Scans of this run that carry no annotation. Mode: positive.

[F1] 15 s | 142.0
55.9 <5>
59.9 <19>
61.0 <100>
63.0 <79>
72.9 <6>
75.9 <3>
83.9 <4>

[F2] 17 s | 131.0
55.9 <11>
57.9 <15>
59.9 <7>
61.0 <7>
71.9 <30>
72.9 <100>
81.9 <13>
83.9 <7>
99.0 <28>
101.0 <16>

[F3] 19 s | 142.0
55.9 <4>
56.9 <5>
59.9 <20>
61.0 <100>
61.9 <4>
63.0 <61>
72.9 <7>
83.9 <3>

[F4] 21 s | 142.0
55.9 <7>
56.9 <3>
59.9 <15>
61.0 <100>
63.0 <66>
63.9 <4>
72.9 <6>
85.0 <4>

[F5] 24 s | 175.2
68.0 <11>
70.1 <100>
70.9 <3>
71.1 <5>
71.9 <16>
72.9 <58>
74.9 <5>
89.9 <4>
91.1 <4>
144.1 <3>

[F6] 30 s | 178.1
54.9 <48>
57.9 <77>
72.9 <87>
74.0 <100>
75.0 <45>
77.0 <74>
79.1 <67>
91.1 <61>
106.1 <46>
117.1 <65>

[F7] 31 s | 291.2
73.0 <25>
84.0 <100>
85.0 <3>
99.0 <9>
103.0 <3>
120.1 <10>
128.9 <3>
145.0 <4>

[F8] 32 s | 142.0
55.9 <20>
56.9 <19>
57.9 <9>
59.9 <30>
61.0 <100>
61.9 <8>
63.0 <85>
72.9 <19>
101.0 <6>
115.1 <6>

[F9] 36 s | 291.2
73.0 <24>
74.0 <4>
84.0 <100>
85.0 <5>
99.0 <9>
103.1 <6>
120.1 <11>
145.0 <4>

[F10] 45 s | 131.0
55.9 <8>
59.9 <6>
71.9 <10>
72.9 <100>
74.6 <8>
81.9 <28>
83.9 <5>
97.9 <5>
99.0 <22>
101.0 <12>

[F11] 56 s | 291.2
59.0 <3>
73.0 <28>
84.0 <100>
85.0 <5>
99.0 <12>
145.0 <5>

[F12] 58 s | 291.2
73.0 <26>
84.0 <100>
85.0 <4>
99.0 <13>
145.0 <6>

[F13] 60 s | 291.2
73.0 <26>
84.0 <100>
99.0 <12>
145.0 <5>

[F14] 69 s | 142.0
55.9 <11>
56.9 <9>
57.3 <10>
59.9 <21>
61.0 <99>
62.0 <14>
63.0 <100>
72.9 <32>
85.0 <20>
115.0 <10>

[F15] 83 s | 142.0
55.9 <8>
56.9 <19>
59.9 <45>
61.0 <100>
61.9 <10>
63.0 <86>
72.9 <25>
83.9 <9>
85.0 <26>
101.0 <9>

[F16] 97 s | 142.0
55.9 <14>
56.9 <10>
57.9 <10>
59.9 <43>
61.0 <98>
61.9 <10>
63.0 <100>
72.9 <41>
85.0 <25>
101.0 <8>

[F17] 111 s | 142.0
55.9 <6>
56.9 <10>
59.9 <32>
61.0 <70>
63.0 <100>
67.9 <6>
72.9 <20>
85.0 <15>
99.0 <14>
101.0 <6>

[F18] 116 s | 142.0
55.9 <33>
56.9 <13>
59.9 <38>
61.0 <100>
61.9 <7>
63.0 <77>
72.9 <18>
83.9 <7>
85.0 <20>
86.0 <6>

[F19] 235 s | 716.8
67.1 <8>
81.1 <22>
83.1 <6>
95.1 <25>
109.1 <14>
123.1 <10>
239.2 <7>
306.3 <7>
575.5 <100>
576.5 <32>

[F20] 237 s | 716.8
67.1 <9>
81.1 <24>
83.1 <7>
95.1 <26>
109.1 <15>
123.1 <10>
239.2 <9>
306.3 <9>
575.5 <100>
576.5 <36>

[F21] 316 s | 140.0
57.9 <100>
59.9 <66>
60.9 <5>
99.0 <17>
101.0 <8>

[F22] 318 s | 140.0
57.9 <100>
58.9 <3>
59.9 <87>
60.9 <3>
61.9 <3>
81.0 <4>
84.9 <3>
99.0 <18>
101.0 <7>
107.9 <3>

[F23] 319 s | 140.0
57.9 <100>
59.9 <75>
60.9 <6>
61.9 <3>
99.0 <23>
100.0 <3>
101.0 <11>
102.0 <4>
115.1 <3>
129.1 <4>

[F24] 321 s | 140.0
57.9 <100>
59.9 <70>
60.9 <7>
61.9 <10>
81.0 <6>
99.0 <13>
100.0 <4>
101.0 <8>

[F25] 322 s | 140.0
57.9 <100>
59.9 <85>
60.9 <3>
61.9 <4>
99.0 <24>
101.0 <8>
115.1 <11>

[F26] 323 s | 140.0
57.9 <100>
59.9 <83>
60.9 <8>
61.9 <3>
99.0 <22>
101.0 <10>
105.9 <6>
115.1 <4>

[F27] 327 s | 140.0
57.9 <100>
58.9 <4>
59.9 <63>
60.9 <3>
61.9 <6>
67.9 <3>
99.0 <16>
101.0 <4>
102.0 <5>
115.1 <4>

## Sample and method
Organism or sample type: Allium sativum
Acquired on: Xevo G2-S QTof
Preparation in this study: Fresh cloves crushed in absolute ethanol (3:10 g/mL), soaked 3 days, dried and resuspended in methanol at 1 mg/mL; UPLC fluoro-phenyl column, positive ESI, Xevo G2-XS QTof, DDA.
Run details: extract: ethanol (100%); material: garlic cloves; latitude and longitude as deposited: 32.88 N, 117.23 W; setting: San Jose, Occidental Mindoro, native garlic
Title: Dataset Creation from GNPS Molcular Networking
